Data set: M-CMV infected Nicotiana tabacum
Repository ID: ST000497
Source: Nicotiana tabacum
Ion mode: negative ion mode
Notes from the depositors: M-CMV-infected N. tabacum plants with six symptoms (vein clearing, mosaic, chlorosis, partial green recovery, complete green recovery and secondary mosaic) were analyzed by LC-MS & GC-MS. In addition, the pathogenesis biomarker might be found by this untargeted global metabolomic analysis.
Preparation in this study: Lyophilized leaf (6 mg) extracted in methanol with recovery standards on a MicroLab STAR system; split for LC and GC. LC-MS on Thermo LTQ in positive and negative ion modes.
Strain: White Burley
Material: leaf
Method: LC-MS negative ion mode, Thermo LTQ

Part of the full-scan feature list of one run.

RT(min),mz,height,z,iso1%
5.73,506.7,9.3e3,-,-
5.74,637.0,7.9e3,-,-
5.74,777.4,6.7e3,1,51
5.74,697.3,6.6e3,1,41
5.74,653.5,6.4e3,-,-
5.75,106.3,8.8e3,-,-
5.75,599.4,6.2e3,1,30
5.78,634.9,2.4e4,-,-
5.78,835.7,1.4e4,-,-
5.78,364.4,1.0e4,1,15
5.78,722.6,8.8e3,1,40
5.78,763.7,7.4e3,-,-
5.78,839.7,6.4e3,1,62
5.78,318.7,3.2e6,1,18
5.78,637.6,2.2e5,1,31
5.78,316.8,1.6e5,-,-
5.78,636.5,1.1e5,-,-
5.78,664.5,1.8e4,1,57
5.78,315.7,1.4e4,-,-
5.78,764.5,1.4e4,1,39
5.78,663.8,8.5e3,-,-
5.78,878.0,7.1e3,-,-
5.78,723.4,6.9e3,-,-
5.78,416.4,6.8e3,-,-
5.78,633.8,6.6e3,-,-
5.78,452.4,5.9e3,-,-
5.79,635.8,3.0e4,-,-
5.79,938.5,9.6e3,1,50
5.79,837.3,8.5e3,1,34
5.79,650.7,7.9e3,-,-
5.79,339.5,6.7e3,1,37
5.80,166.1,7.6e3,-,-
5.81,179.0,3.8e4,1,11
5.82,106.8,2.0e4,-,-
5.82,283.4,7.9e5,1,19
5.82,227.3,8.1e3,-,-
5.84,429.0,1.3e4,1,34
5.84,861.2,6.5e3,-,-
5.85,399.7,3.3e4,-,-
5.85,418.5,1.0e4,1,42
5.85,355.2,9.4e3,-,-
5.85,398.4,9.3e3,-,-
5.85,401.0,6.6e5,1,18
5.85,357.1,3.0e5,1,23
5.85,403.5,9.1e4,-,-
5.85,356.4,7.2e4,-,-
5.85,135.0,4.3e4,1,7
5.85,715.3,2.6e4,1,37
5.85,432.6,1.1e4,-,-
5.85,676.5,8.7e3,1,46
5.85,689.0,6.3e3,1,57
5.86,400.4,1.4e5,-,-
5.86,90.9,3.8e4,-,-
5.86,399.1,3.1e4,-,-
5.86,717.7,3.0e4,-,-
5.86,874.7,2.0e4,-,-
5.86,917.0,6.8e3,1,74
5.86,689.4,6.8e3,1,53
5.86,375.3,6.4e3,1,37
5.86,385.2,6.1e3,-,-
5.87,760.7,2.7e4,1,47
5.87,417.5,1.2e4,-,-
5.87,619.9,1.2e4,-,-
5.87,703.0,7.7e3,-,-
5.87,665.0,6.5e3,1,56
5.87,646.8,6.3e4,1,46
5.87,788.2,1.2e4,-,-
5.87,861.5,7.6e3,-,-
5.87,712.7,6.1e3,-,-
5.88,345.4,4.2e5,1,25
5.88,513.3,2.9e4,1,30
5.88,662.9,1.2e4,-,-
5.88,485.4,6.5e3,-,-
5.88,372.6,6.5e3,-,-
5.89,744.6,7.3e4,-,-
5.89,791.7,1.9e4,1,46
5.89,660.8,1.8e4,1,62
5.89,788.8,1.2e4,-,-
5.89,328.7,6.0e3,-,-
5.89,745.3,5.5e5,1,40
5.89,445.5,1.5e5,-,-
5.89,517.6,1.1e5,1,38
5.89,559.6,9.3e4,1,46
5.89,645.8,2.9e4,-,-
5.89,404.5,2.8e4,-,-
5.89,620.8,2.8e4,1,44
5.89,648.8,2.5e4,-,-
5.89,447.6,2.4e4,-,-
5.89,789.6,2.2e4,-,-
5.89,459.6,1.4e4,1,43
5.89,637.1,1.1e4,-,-
5.89,664.8,8.9e3,-,-
5.89,392.9,7.5e3,-,-
5.89,654.9,7.0e3,-,-
5.89,639.2,6.8e3,1,42
5.89,680.7,6.6e3,-,-
5.90,659.7,2.2e4,-,-
5.90,828.9,6.0e3,-,-
5.91,184.1,1.8e4,-,-
5.91,373.4,1.0e4,-,-
